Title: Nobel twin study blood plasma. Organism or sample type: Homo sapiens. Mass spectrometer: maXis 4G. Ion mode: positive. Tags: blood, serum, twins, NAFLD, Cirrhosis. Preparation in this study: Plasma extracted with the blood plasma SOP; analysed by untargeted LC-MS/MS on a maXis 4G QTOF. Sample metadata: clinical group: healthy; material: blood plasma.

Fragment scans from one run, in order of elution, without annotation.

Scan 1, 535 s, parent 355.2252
peaks <- data.frame(mz = c(81.0712, 125.0029, 139.0685, 157.1081, 163.1145, 171.0358, 174.1375, 181.0821, 184.0711, 185.8714, 207.1398, 215.0634, 226.0077, 230.1322, 251.1223, 261.2186, 279.2256, 283.1516, 287.1508, 294.1197, 294.9362, 299.1773, 320.9673, 324.0878, 331.8293, 355.2254),
  RelativeIntensity = c(927, 1401, 546, 831, 428, 950, 831, 855, 1378, 760, 879, 736, 760, 807, 1021, 855, 570, 546, 736, 665, 475, 451, 546, 760, 546, 10000))

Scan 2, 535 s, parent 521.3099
peaks <- data.frame(mz = c(86.0978, 104.1071, 125.0000, 126.0137, 166.0604, 184.0724, 185.0782, 271.1227, 295.2231, 315.6571, 335.2566, 341.3119, 357.2413, 361.1751, 371.2651, 381.2017, 409.1920, 409.7537, 437.0645, 461.1946, 474.1795, 483.2422, 505.2445, 506.3606, 508.1754, 516.9697, 518.3708, 521.3110),
  RelativeIntensity = c(199, 1205, 524, 191, 180, 4377, 352, 145, 145, 164, 142, 344, 176, 145, 264, 145, 218, 191, 199, 153, 187, 203, 149, 344, 176, 145, 379, 10000))

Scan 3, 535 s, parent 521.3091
peaks <- data.frame(mz = c(86.0967, 104.1074, 105.1133, 121.9779, 124.9995, 184.0731, 189.0077, 207.1018, 229.1090, 231.8716, 259.1205, 337.1921, 351.0024, 370.9645, 420.0971, 442.4939, 450.2196, 465.3907, 472.2623, 480.1947, 489.0864, 498.4990, 506.3540, 507.5000, 518.3129, 518.3688, 519.2946, 521.3101),
  RelativeIntensity = c(182, 1064, 283, 166, 643, 4648, 151, 174, 147, 147, 155, 159, 170, 147, 159, 329, 151, 186, 143, 205, 194, 271, 476, 902, 213, 287, 178, 10000))

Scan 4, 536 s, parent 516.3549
peaks <- data.frame(mz = c(121.0648, 133.0891, 141.0674, 156.9800, 165.0907, 191.1125, 200.0304, 261.0985, 261.1516, 265.0975, 277.2166, 279.2301, 304.1439, 321.2366, 337.1497, 359.1844, 359.2146, 382.2585, 387.2063, 389.2574, 403.3614, 463.2244, 471.3353, 472.3429, 476.2897, 483.2905, 490.8568, 516.3527),
  RelativeIntensity = c(1899, 2800, 1899, 1949, 3950, 2400, 1851, 2000, 2600, 1851, 3000, 2749, 2450, 2100, 2000, 1801, 4050, 2100, 2649, 1851, 2150, 1899, 2200, 1899, 1949, 1949, 1851, 10000))

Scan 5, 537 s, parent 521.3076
peaks <- data.frame(mz = c(86.0990, 91.0555, 97.0639, 101.8902, 104.1092, 125.0000, 163.0203, 184.0733, 201.1178, 207.1639, 229.1139, 258.1107, 277.1893, 296.0626, 341.3050, 371.2608, 375.6949, 451.4957, 452.4918, 458.7834, 470.7627, 476.7294, 498.4874, 501.4240, 506.3672, 507.5170, 518.3829, 521.3084),
  RelativeIntensity = c(509, 245, 264, 288, 2212, 637, 276, 4460, 294, 294, 312, 251, 343, 233, 441, 312, 392, 423, 257, 245, 239, 245, 466, 276, 925, 472, 509, 10000))

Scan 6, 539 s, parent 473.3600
peaks <- data.frame(mz = c(95.0859, 97.1007, 121.0652, 179.0369, 191.1464, 193.2003, 197.0734, 198.9652, 267.1572, 278.1798, 307.1100, 309.0673, 311.1891, 315.1684, 323.2379, 327.2322, 327.8495, 355.2247, 377.2586, 385.2334, 388.1700, 397.3166, 411.7085, 419.3233, 438.3459, 455.3557, 467.2969, 470.2519),
  RelativeIntensity = c(4316, 3682, 8946, 3999, 5474, 4420, 4316, 3999, 6001, 3999, 4947, 4105, 3789, 4105, 5682, 7471, 4947, 5261, 5682, 4630, 5157, 4209, 4209, 4947, 4316, 10000, 3895, 5575))

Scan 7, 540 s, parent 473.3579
peaks <- data.frame(mz = c(96.0874, 97.0681, 107.0485, 119.0870, 124.9991, 137.1008, 184.0722, 213.1307, 223.1089, 245.1551, 253.1149, 257.1936, 260.2084, 267.1546, 267.1789, 277.2112, 343.1774, 359.2504, 373.1115, 382.2389, 389.1372, 413.3416, 419.3311, 420.3459, 421.7060, 441.2719, 455.3547, 473.3524),
  RelativeIntensity = c(516, 465, 641, 415, 453, 667, 641, 629, 579, 453, 415, 428, 465, 616, 428, 490, 415, 415, 490, 503, 516, 478, 453, 566, 629, 490, 805, 10000))

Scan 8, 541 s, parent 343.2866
peaks <- data.frame(mz = c(77.0047, 86.0979, 95.0163, 95.0870, 97.0664, 98.0700, 123.0468, 152.0446, 163.1163, 171.1251, 172.9654, 184.0743, 217.1162, 225.0053, 234.9181, 243.0904, 250.1827, 255.1378, 259.1182, 264.2697, 265.1977, 265.2698, 272.0125, 283.2850, 284.0581, 286.2733, 293.9425, 341.2671),
  RelativeIntensity = c(1621, 811, 983, 1475, 737, 860, 836, 1155, 836, 1007, 860, 8281, 811, 836, 909, 836, 836, 1057, 786, 3267, 884, 1965, 1130, 909, 983, 1105, 1007, 10000))

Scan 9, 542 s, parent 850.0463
peaks <- data.frame(mz = c(86.0913, 156.0811, 169.1353, 184.0751, 185.0773, 247.9406, 294.9714, 330.8005, 359.9474, 442.2570, 452.9358, 479.2018, 482.1250, 563.9741, 665.1016, 675.9855, 686.8506, 693.9834, 756.5676, 762.8974, 795.7869, 808.0033, 809.0085, 828.5389, 831.5542, 832.9994, 836.5771, 846.5594),
  RelativeIntensity = c(360, 453, 453, 3889, 595, 344, 486, 394, 453, 394, 453, 352, 377, 511, 428, 1098, 369, 419, 360, 369, 419, 10000, 1602, 813, 394, 377, 771, 629))

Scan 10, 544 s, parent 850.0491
peaks <- data.frame(mz = c(112.9902, 123.1227, 177.0571, 184.0739, 185.0790, 245.9365, 277.9347, 299.9249, 300.9324, 315.3420, 317.9390, 319.9435, 359.9450, 369.0164, 372.9046, 386.3362, 583.9786, 675.9863, 676.9738, 760.2956, 806.5217, 808.0021, 809.0097, 810.4885, 813.4877, 846.5529, 847.5549, 850.0515),
  RelativeIntensity = c(442, 541, 607, 10000, 464, 1093, 508, 717, 453, 662, 442, 475, 662, 585, 541, 607, 695, 1225, 894, 519, 453, 8276, 1920, 442, 762, 784, 1423, 2031))

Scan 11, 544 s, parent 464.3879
peaks <- data.frame(mz = c(81.0654, 105.0680, 124.9991, 127.0736, 133.1049, 152.9044, 172.9361, 181.0825, 184.0763, 185.0742, 190.1327, 195.0648, 277.2179, 305.2605, 325.2102, 361.2734, 396.3333, 401.3449, 403.3729, 413.3503, 427.3195, 429.3310, 432.3586, 434.7602, 436.7112, 437.2542, 448.3511, 464.3925),
  RelativeIntensity = c(916, 1572, 1831, 1127, 2301, 1057, 939, 1010, 7769, 892, 1057, 1010, 1385, 1267, 963, 939, 1244, 963, 1033, 1783, 1666, 1526, 2981, 1315, 1174, 939, 1503, 10000))

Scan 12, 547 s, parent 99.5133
peaks <- data.frame(mz = c(77.9998, 78.9981, 83.9980, 87.0047, 88.0048, 96.9833, 97.0100, 97.1098, 98.0087),
  RelativeIntensity = c(1415, 1613, 720, 918, 9106, 869, 10000, 571, 1862))

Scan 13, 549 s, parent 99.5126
peaks <- data.frame(mz = c(78.0014, 78.9987, 79.9953, 84.9935, 87.0044, 88.0045, 89.0003, 93.0020, 96.0102, 97.0105, 97.9562, 98.0077),
  RelativeIntensity = c(464, 2246, 644, 644, 1377, 3457, 255, 629, 973, 10000, 165, 3113))

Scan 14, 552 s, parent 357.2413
peaks <- data.frame(mz = c(80.9501, 95.0879, 105.0671, 111.0455, 123.0396, 159.1158, 160.0866, 184.0738, 186.1007, 197.0119, 199.1453, 208.8724, 230.1640, 264.2766, 276.8454, 287.2287, 290.1812, 290.8091, 294.2515, 299.6824, 310.8541, 313.9012, 319.2631, 333.8355, 354.2718, 355.2811, 355.3152, 357.2409),
  RelativeIntensity = c(839, 716, 741, 1086, 864, 864, 1185, 1876, 815, 518, 741, 543, 839, 864, 642, 765, 346, 593, 568, 692, 1086, 765, 667, 889, 494, 1160, 518, 10000))

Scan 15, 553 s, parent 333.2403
peaks <- data.frame(mz = c(79.0545, 99.9876, 109.1031, 111.0646, 117.0679, 118.0716, 138.9848, 162.9063, 191.1706, 194.0856, 195.0903, 219.1351, 219.9913, 233.1985, 236.8748, 241.2247, 247.1474, 255.2009, 265.7973, 309.1595, 314.3022, 315.2162, 331.2401, 331.3049, 333.2430),
  RelativeIntensity = c(504, 489, 458, 519, 489, 290, 412, 519, 504, 382, 534, 412, 443, 886, 534, 183, 397, 458, 412, 443, 519, 595, 580, 1436, 10000))

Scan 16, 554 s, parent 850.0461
peaks <- data.frame(mz = c(86.0988, 104.1095, 120.0828, 125.0015, 175.9938, 184.0738, 185.0805, 234.9599, 319.9371, 445.2295, 660.6709, 675.9822, 792.5530, 793.5267, 796.6398, 807.9174, 808.0004, 808.3491, 808.9295, 809.0004, 810.0140, 818.5123, 828.5167, 829.5448, 836.5859, 843.0150, 846.5501, 847.5677),
  RelativeIntensity = c(1328, 431, 333, 485, 363, 10000, 686, 250, 279, 250, 274, 397, 255, 299, 240, 294, 5010, 260, 235, 1270, 225, 333, 265, 304, 319, 250, 1230, 363))

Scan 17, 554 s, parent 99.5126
peaks <- data.frame(mz = c(83.9971, 87.0078, 88.0046, 88.9930, 96.0095, 97.0101, 97.9962),
  RelativeIntensity = c(1455, 3433, 8882, 970, 2388, 10000, 2126))

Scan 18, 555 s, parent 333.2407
peaks <- data.frame(mz = c(99.0621, 107.0831, 122.0954, 131.0847, 137.1312, 145.0171, 146.1100, 151.0986, 164.0650, 167.0910, 168.9881, 173.0153, 193.8848, 197.0510, 208.8581, 209.1161, 215.0217, 240.2657, 245.8957, 247.1737, 249.2206, 287.1139, 292.1622, 294.3117, 313.2935, 315.3047, 331.2951, 333.2380),
  RelativeIntensity = c(1000, 972, 722, 833, 1139, 722, 861, 1000, 1555, 1444, 1361, 861, 944, 1111, 917, 806, 722, 917, 889, 1389, 750, 889, 1111, 722, 861, 1333, 2861, 10000))

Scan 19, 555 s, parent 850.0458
peaks <- data.frame(mz = c(124.9972, 166.0715, 167.9394, 175.9887, 184.0738, 185.0777, 227.9211, 247.9345, 299.8965, 431.9547, 478.3277, 531.2776, 545.1788, 642.3646, 675.9855, 730.8309, 792.5078, 808.0007, 809.0046, 810.0036, 810.5187, 817.1501, 818.5369, 828.5376, 840.8154, 846.5620, 847.4358, 847.5677),
  RelativeIntensity = c(376, 309, 376, 352, 10000, 728, 594, 521, 291, 461, 339, 321, 315, 327, 1073, 309, 473, 7163, 1672, 303, 467, 503, 600, 358, 394, 703, 418, 764))

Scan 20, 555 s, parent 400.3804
peaks <- data.frame(mz = c(95.0896, 117.9649, 125.1307, 139.0024, 172.0183, 184.0748, 185.0928, 206.0601, 248.1055, 272.0343, 295.1610, 311.2512, 311.2957, 312.3006, 337.1835, 338.2186, 362.2678, 371.1930, 371.2420, 378.7628, 379.2497, 381.2544, 387.8229, 388.2570, 389.2596, 390.2584, 398.3220, 400.3788),
  RelativeIntensity = c(561, 433, 394, 748, 403, 3721, 512, 394, 512, 561, 876, 571, 10000, 2224, 453, 758, 541, 423, 659, 433, 433, 492, 403, 728, 964, 640, 463, 9312))

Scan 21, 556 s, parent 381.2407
peaks <- data.frame(mz = c(123.0415, 130.0710, 133.1028, 162.9468, 163.1508, 167.1018, 174.1343, 185.1312, 189.1337, 203.1879, 204.1455, 212.8428, 213.1628, 217.1621, 233.1897, 240.0992, 287.2285, 288.9920, 310.0818, 315.2791, 335.3078, 340.1618, 343.2701, 346.1659, 372.3548, 375.7714, 379.1838, 381.2376),
  RelativeIntensity = c(782, 689, 1024, 633, 652, 652, 652, 596, 950, 615, 615, 726, 670, 1229, 819, 633, 1378, 1043, 652, 838, 801, 875, 950, 689, 726, 1043, 726, 10000))

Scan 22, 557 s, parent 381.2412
peaks <- data.frame(mz = c(77.0093, 95.0852, 113.0968, 131.0862, 134.1008, 153.0226, 157.8979, 161.1355, 181.0837, 184.0738, 187.0279, 193.0829, 199.1527, 206.1257, 220.0782, 234.0677, 235.8750, 239.0722, 267.0909, 275.8261, 295.1125, 308.1781, 321.1651, 325.2585, 363.1203, 379.1809, 379.2828, 381.2440),
  RelativeIntensity = c(1131, 1731, 1307, 1307, 1343, 1131, 1201, 1307, 1131, 1378, 1237, 1201, 1520, 1661, 1131, 1131, 1272, 1237, 1201, 1766, 1731, 1520, 1201, 1201, 1166, 1237, 1272, 10000))

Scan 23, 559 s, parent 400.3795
peaks <- data.frame(mz = c(96.9960, 149.0989, 160.0892, 166.0709, 171.8175, 173.0531, 184.0729, 215.0078, 222.0409, 259.1677, 289.1517, 293.1721, 294.1519, 311.2498, 311.2960, 334.8642, 335.9737, 351.0538, 355.1961, 371.8977, 380.2414, 388.2179, 388.2657, 389.2556, 389.7571, 390.2458, 390.7523, 400.3769),
  RelativeIntensity = c(776, 692, 658, 658, 793, 826, 7910, 793, 1299, 658, 658, 843, 793, 877, 8633, 776, 708, 843, 860, 742, 759, 1079, 1231, 3306, 2057, 708, 1586, 10000))

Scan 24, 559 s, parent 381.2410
peaks <- data.frame(mz = c(79.0529, 81.0689, 86.0990, 91.0207, 104.1083, 120.0804, 140.9840, 143.0858, 146.0948, 164.0810, 179.1037, 180.0222, 184.0766, 223.1609, 235.1312, 258.8582, 265.2656, 272.1597, 294.2302, 309.2039, 313.8603, 321.2445, 332.9017, 333.1827, 337.2136, 359.1934, 362.2680, 381.2387),
  RelativeIntensity = c(706, 974, 779, 803, 681, 754, 1192, 779, 681, 827, 1022, 876, 803, 1241, 925, 754, 706, 997, 974, 803, 803, 730, 1022, 803, 706, 1192, 974, 10000))

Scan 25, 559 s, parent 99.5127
peaks <- data.frame(mz = c(78.9996, 79.9338, 87.0042, 88.0055, 88.0251, 89.0004, 91.0605, 93.0034, 96.0088, 96.9803, 97.0099, 98.0049),
  RelativeIntensity = c(792, 389, 1844, 4524, 605, 432, 807, 461, 1527, 519, 10000, 2234))

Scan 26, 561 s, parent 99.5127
peaks <- data.frame(mz = c(78.9986, 79.9981, 83.9992, 85.0219, 87.0019, 88.0056, 89.0021, 96.0087, 97.0104, 98.0069),
  RelativeIntensity = c(1975, 486, 699, 699, 441, 3738, 2903, 2279, 10000, 1915))

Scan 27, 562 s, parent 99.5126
peaks <- data.frame(mz = c(79.9954, 87.0050, 88.0046, 89.0026, 92.9990, 97.0094, 98.0072),
  RelativeIntensity = c(928, 1675, 4751, 2715, 362, 10000, 3394))

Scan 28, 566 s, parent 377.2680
peaks <- data.frame(mz = c(80.9407, 127.0783, 169.0738, 175.1244, 183.0322, 204.1250, 212.9528, 213.1697, 216.9859, 241.2013, 244.2091, 247.1705, 257.0537, 277.1432, 283.0995, 285.2174, 286.2227, 290.9265, 292.1707, 303.1262, 317.1776, 332.3072, 335.1810, 341.1919, 342.1692, 342.2596, 344.0232, 377.2644),
  RelativeIntensity = c(596, 451, 773, 467, 499, 660, 451, 596, 773, 660, 451, 483, 596, 451, 451, 451, 709, 451, 596, 483, 934, 483, 515, 1707, 483, 580, 709, 10000))

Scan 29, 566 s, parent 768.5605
peaks <- data.frame(mz = c(93.0427, 95.0510, 124.9997, 151.0031, 166.0289, 184.0737, 185.0748, 207.1003, 215.0002, 229.9504, 237.0725, 253.0771, 263.2070, 338.8101, 341.1788, 384.8871, 388.1198, 437.3109, 441.2928, 535.2225, 603.3766, 604.8824, 616.8137, 628.7978, 679.3370, 705.2899, 766.5086, 768.5607),
  RelativeIntensity = c(246, 564, 1122, 405, 260, 10000, 384, 268, 347, 326, 253, 347, 318, 326, 347, 253, 260, 268, 268, 275, 253, 318, 297, 289, 340, 260, 253, 3091))

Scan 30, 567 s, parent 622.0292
peaks <- data.frame(mz = c(141.0556, 186.9648, 227.9267, 228.9089, 232.9291, 243.9418, 245.9281, 249.8948, 250.9124, 254.9238, 269.9355, 269.9691, 274.9242, 287.9465, 289.9434, 290.9255, 333.9482, 341.1843, 349.9742, 371.2691, 393.9722, 413.9872, 456.0005, 475.9992, 477.9749, 540.0076, 558.0182, 622.0291),
  RelativeIntensity = c(271, 524, 451, 586, 276, 327, 333, 603, 282, 502, 750, 293, 287, 936, 344, 507, 367, 1353, 344, 395, 378, 310, 367, 704, 547, 795, 400, 10000))

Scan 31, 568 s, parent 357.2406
peaks <- data.frame(mz = c(91.0561, 119.0734, 120.0823, 121.0887, 123.1201, 124.1022, 135.0833, 161.1318, 173.0965, 175.0022, 176.1443, 179.0004, 191.0672, 196.9833, 199.1106, 219.0713, 224.0369, 229.0426, 230.1600, 241.1958, 245.2283, 285.2173, 288.0684, 315.2598, 317.2485, 318.2542, 355.2342, 357.2403),
  RelativeIntensity = c(299, 188, 222, 174, 188, 188, 207, 188, 376, 203, 198, 203, 222, 188, 188, 198, 188, 352, 183, 179, 323, 251, 193, 179, 950, 357, 338, 10000))

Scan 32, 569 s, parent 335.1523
peaks <- data.frame(mz = c(122.9748, 131.0013, 132.9947, 140.9842, 143.0039, 154.9976, 156.9819, 157.0150, 167.0076, 169.0117, 170.9985, 174.9907, 185.0078, 186.9809, 189.0081, 203.0193, 204.9897, 217.0270, 223.0262, 224.0354, 224.9999, 225.0416, 227.0601, 241.0531, 243.0500, 279.0885, 333.1500, 335.1519),
  RelativeIntensity = c(2128, 2070, 3789, 2245, 1895, 3091, 1866, 4519, 3760, 2595, 2537, 4985, 4111, 2769, 4636, 3003, 2041, 2625, 3208, 1953, 2100, 7290, 2654, 2566, 4431, 10000, 4460, 9419))

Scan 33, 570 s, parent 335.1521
peaks <- data.frame(mz = c(122.9750, 131.0004, 140.9826, 145.0044, 153.9951, 159.0117, 161.0960, 163.0054, 169.0122, 170.9993, 174.9876, 178.9880, 182.9939, 183.0248, 184.9841, 189.0067, 191.0078, 197.0067, 199.0277, 203.0248, 208.0429, 213.0166, 225.0410, 243.0478, 279.0870, 280.0937, 333.1451, 335.1552),
  RelativeIntensity = c(4392, 2988, 6016, 2214, 3210, 2177, 2362, 2177, 3025, 4761, 2729, 2435, 3247, 3247, 5757, 10000, 3284, 2324, 2620, 2583, 3062, 2177, 7969, 2214, 7896, 2546, 4612, 5830))

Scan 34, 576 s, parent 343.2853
peaks <- data.frame(mz = c(79.0505, 82.9451, 91.0527, 94.0714, 101.0645, 139.0745, 147.1112, 161.0696, 161.1279, 165.0972, 166.0745, 173.1355, 184.0751, 185.0782, 186.1096, 197.1335, 202.8972, 209.1351, 235.1644, 264.2504, 264.2854, 265.1418, 283.1153, 293.2026, 299.0518, 299.8926, 311.2295, 341.1743),
  RelativeIntensity = c(1411, 2366, 1577, 1411, 1453, 1951, 1536, 1453, 1370, 1453, 1577, 2698, 10000, 1619, 1660, 1370, 1370, 2200, 1370, 2822, 2449, 1702, 2781, 1868, 1785, 1743, 1619, 1577))

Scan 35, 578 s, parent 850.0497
peaks <- data.frame(mz = c(104.1071, 124.9968, 175.9889, 184.0742, 185.0745, 212.9170, 225.9308, 228.9108, 236.9586, 248.9312, 299.9261, 319.9364, 335.7620, 359.9485, 434.7781, 478.3396, 479.3253, 543.9569, 630.4250, 675.9745, 776.3296, 808.0009, 809.0049, 810.0072, 818.5300, 846.5511, 847.5690, 850.0573),
  RelativeIntensity = c(479, 534, 429, 10000, 578, 323, 410, 323, 398, 317, 360, 534, 323, 615, 292, 460, 323, 466, 460, 970, 317, 6567, 1107, 342, 305, 696, 727, 914))

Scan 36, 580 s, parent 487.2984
peaks <- data.frame(mz = c(125.0615, 135.1166, 147.1190, 155.1100, 181.0363, 191.1546, 209.1165, 225.0163, 263.0462, 264.0525, 281.0644, 281.2591, 282.2581, 296.1732, 299.2587, 319.1100, 320.1097, 375.1723, 376.1756, 377.1807, 393.1809, 406.0723, 416.1874, 431.2332, 432.2353, 485.1125, 485.3266, 487.3029),
  RelativeIntensity = c(430, 933, 448, 430, 503, 457, 787, 595, 6860, 1135, 1025, 659, 448, 421, 1052, 6680, 1793, 10000, 2817, 421, 531, 485, 430, 9321, 1838, 2727, 860, 5088))

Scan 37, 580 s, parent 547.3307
peaks <- data.frame(mz = c(184.0736, 191.0630, 205.0214, 263.0475, 264.0471, 264.2508, 319.1069, 320.1149, 375.1722, 376.1778, 377.1733, 384.2758, 404.1473, 424.2321, 431.2339, 432.2385, 433.2342, 487.2256, 487.2972, 488.3017, 489.3092, 496.1672, 509.2787, 527.9810, 532.3734, 537.9969, 545.3851, 547.3248),
  RelativeIntensity = c(645, 218, 285, 5234, 450, 258, 4050, 770, 9927, 3071, 498, 325, 258, 218, 3882, 854, 343, 298, 10000, 4309, 712, 258, 579, 334, 214, 423, 289, 320))

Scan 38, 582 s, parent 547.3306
peaks <- data.frame(mz = c(115.9654, 181.0598, 183.0819, 184.0735, 263.0475, 264.0507, 319.1096, 320.1126, 375.1729, 376.1143, 376.1735, 377.1784, 383.0425, 431.2358, 432.2405, 433.2369, 487.1734, 487.2008, 487.2993, 488.3051, 489.2295, 489.3147, 505.2989, 509.2783, 537.8892, 540.2906, 545.3958, 547.3297),
  RelativeIntensity = c(240, 144, 299, 172, 4617, 872, 4814, 626, 10000, 120, 2147, 334, 124, 4448, 863, 251, 105, 118, 9448, 2452, 131, 312, 137, 1208, 109, 111, 349, 142))

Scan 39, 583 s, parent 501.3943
peaks <- data.frame(mz = c(83.0848, 123.0832, 133.0854, 163.1448, 223.1019, 224.1746, 263.0451, 264.2730, 281.2491, 292.0400, 319.1095, 320.1192, 371.2671, 375.1742, 377.1826, 380.2421, 380.2703, 383.2532, 431.2350, 432.2444, 437.2082, 449.2520, 451.7298, 465.3770, 487.2973, 488.3076, 498.3504, 501.3888),
  RelativeIntensity = c(2073, 1250, 1219, 1555, 1250, 1311, 4817, 2012, 1189, 1890, 1920, 2866, 3567, 10000, 1128, 1494, 2286, 1281, 2529, 1158, 1281, 1677, 1433, 1738, 5303, 4756, 1525, 6279))

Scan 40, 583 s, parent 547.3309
peaks <- data.frame(mz = c(145.1016, 243.0773, 263.0470, 264.0505, 265.0575, 281.0563, 293.1768, 311.1892, 319.1092, 320.1141, 329.2042, 337.1168, 375.1732, 376.1741, 377.1783, 393.1780, 429.2254, 431.2364, 432.2387, 433.2436, 487.2979, 488.3033, 489.3081, 505.3239, 509.2783, 510.2791, 536.9977, 545.3700),
  RelativeIntensity = c(109, 109, 5322, 873, 287, 119, 184, 318, 4568, 674, 140, 245, 8091, 1954, 192, 339, 109, 4365, 1191, 160, 10000, 3716, 704, 166, 1678, 350, 263, 216))

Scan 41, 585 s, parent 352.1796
peaks <- data.frame(mz = c(131.0041, 140.9882, 153.0225, 167.0118, 167.0358, 170.9953, 174.9911, 181.0533, 184.0765, 185.0130, 187.0068, 189.0072, 199.0248, 201.0235, 203.0210, 225.0445, 231.0512, 241.0640, 241.0810, 264.2714, 309.1375, 311.1526, 312.1570, 313.1479, 327.1595, 329.1612, 330.1584, 331.1620),
  RelativeIntensity = c(773, 1769, 1145, 1033, 1787, 875, 2524, 894, 5493, 1620, 745, 3481, 2467, 801, 3074, 801, 950, 745, 856, 4116, 1192, 2188, 1210, 1527, 969, 10000, 829, 1332))

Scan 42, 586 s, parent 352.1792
peaks <- data.frame(mz = c(97.1011, 124.9997, 142.9999, 157.0169, 167.0367, 170.9964, 171.0363, 174.9902, 181.0564, 184.0738, 184.9868, 185.0110, 187.0098, 189.0047, 199.0019, 199.0253, 203.0215, 205.0191, 213.0429, 227.0561, 264.2674, 309.1350, 311.1537, 313.1450, 327.1697, 329.1631, 330.1674, 331.1530),
  RelativeIntensity = c(1052, 2206, 1103, 1022, 1185, 1829, 1236, 1481, 1216, 9346, 1175, 1583, 1042, 4453, 1787, 2512, 1195, 1338, 2350, 1165, 4863, 2759, 6494, 1277, 2166, 10000, 1696, 1103))

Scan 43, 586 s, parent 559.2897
peaks <- data.frame(mz = c(89.0590, 113.9752, 118.0892, 142.9390, 172.0115, 227.0306, 259.0222, 299.1891, 306.1456, 308.1484, 319.1261, 327.1634, 375.1716, 431.2400, 433.2779, 439.3391, 440.3367, 455.3418, 478.3194, 479.3263, 499.2521, 511.2854, 516.6931, 543.4165, 556.3784, 556.3949, 557.3867, 559.2900),
  RelativeIntensity = c(191, 270, 206, 329, 221, 196, 196, 348, 245, 432, 343, 427, 402, 206, 270, 608, 250, 265, 235, 353, 211, 206, 211, 280, 216, 265, 1123, 10000))

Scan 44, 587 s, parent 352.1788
peaks <- data.frame(mz = c(95.0855, 140.9862, 142.9798, 143.0018, 170.9939, 174.9955, 184.0742, 185.0083, 189.0076, 190.9987, 195.0676, 199.0005, 199.0276, 200.0000, 203.0225, 213.0395, 236.2382, 241.0853, 257.0467, 264.2730, 265.2681, 309.1341, 311.1535, 311.1889, 327.1660, 329.1634, 330.1701, 331.1598),
  RelativeIntensity = c(940, 1199, 858, 2329, 1226, 940, 10000, 2085, 2207, 967, 1362, 954, 1294, 940, 2194, 981, 1131, 913, 954, 4822, 1076, 981, 6089, 1594, 1254, 6470, 1444, 1730))

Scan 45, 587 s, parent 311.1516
peaks <- data.frame(mz = c(124.9672, 137.0555, 153.0229, 155.1108, 155.9863, 157.0149, 158.9899, 184.0827, 185.0099, 185.1615, 185.9699, 188.0038, 189.0053, 190.9989, 191.0389, 193.0312, 200.0299, 203.0249, 217.0474, 235.1015, 235.2078, 237.1360, 249.0755, 254.0845, 258.1672, 302.1230, 307.1138, 309.1349),
  RelativeIntensity = c(2485, 3030, 3150, 1938, 2485, 3514, 2060, 2060, 8967, 2485, 2303, 1938, 7391, 3089, 2242, 1938, 2181, 2485, 3271, 2000, 2485, 2000, 3938, 2787, 2060, 2181, 2181, 10000))

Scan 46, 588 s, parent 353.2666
peaks <- data.frame(mz = c(90.0557, 140.9831, 143.0014, 157.0177, 171.0004, 184.0729, 185.0033, 189.0061, 199.0264, 203.0209, 209.0815, 213.0455, 217.0428, 236.2329, 256.2751, 262.2495, 264.2689, 265.2701, 309.1442, 311.1615, 327.1644, 329.1596, 330.1643, 331.1540, 331.3018, 343.7886, 351.2137, 353.2667),
  RelativeIntensity = c(617, 713, 654, 889, 602, 7012, 404, 1050, 676, 668, 875, 507, 419, 419, 668, 448, 4578, 404, 470, 684, 441, 2101, 897, 573, 859, 470, 919, 10000))

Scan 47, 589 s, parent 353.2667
peaks <- data.frame(mz = c(95.0874, 169.0546, 174.9840, 184.0718, 185.0795, 195.0675, 200.9983, 213.0474, 215.0350, 228.0028, 236.2341, 239.2377, 256.2614, 264.2688, 265.2677, 288.2102, 302.1194, 302.1366, 311.1461, 313.2907, 330.1665, 331.1585, 331.3071, 334.9179, 343.2834, 349.3058, 350.7480, 353.2675),
  RelativeIntensity = c(221, 167, 199, 2749, 231, 177, 174, 174, 177, 161, 370, 209, 180, 2104, 278, 215, 155, 190, 237, 209, 212, 411, 553, 180, 224, 164, 180, 10000))

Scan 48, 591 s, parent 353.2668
peaks <- data.frame(mz = c(77.0024, 85.1044, 119.0872, 124.9987, 137.9053, 142.1297, 152.0572, 153.1674, 165.0256, 184.0752, 185.0776, 213.0885, 215.0462, 217.0371, 245.0700, 246.0781, 257.8994, 262.2536, 264.2697, 265.2152, 265.2755, 289.0903, 302.1315, 314.2971, 333.2841, 351.2298, 351.2639, 353.2668),
  RelativeIntensity = c(77, 119, 72, 124, 79, 98, 114, 105, 77, 1649, 236, 77, 98, 75, 100, 75, 93, 98, 1493, 70, 173, 89, 245, 93, 79, 712, 184, 10000))

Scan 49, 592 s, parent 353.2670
peaks <- data.frame(mz = c(77.0078, 86.0992, 102.0360, 125.0005, 135.1195, 157.1442, 170.9936, 171.1127, 184.0734, 185.0745, 201.1633, 204.0241, 209.0142, 219.1458, 224.1754, 230.1470, 236.2364, 253.1021, 262.2539, 264.2689, 302.1202, 329.1616, 331.1609, 331.3036, 343.2794, 351.2271, 351.3052, 353.2681),
  RelativeIntensity = c(809, 940, 415, 1770, 415, 415, 415, 547, 10000, 547, 470, 579, 536, 459, 525, 459, 699, 437, 1344, 2634, 677, 437, 743, 1454, 776, 4688, 590, 9814))

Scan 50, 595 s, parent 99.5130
peaks <- data.frame(mz = c(78.9988, 79.9976, 82.9970, 87.0038, 88.0054, 88.8811, 89.0070, 96.0084, 97.0099, 98.0069),
  RelativeIntensity = c(1106, 1092, 597, 1688, 4353, 597, 480, 480, 10000, 2825))

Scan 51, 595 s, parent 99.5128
peaks <- data.frame(mz = c(78.9989, 79.9991, 83.9977, 84.9467, 87.0035, 87.9402, 88.0048, 89.0025, 90.9035, 92.9489, 97.0103, 97.0999, 97.9506, 98.0075),
  RelativeIntensity = c(1857, 486, 384, 346, 256, 423, 5107, 1511, 512, 333, 10000, 294, 435, 2651))
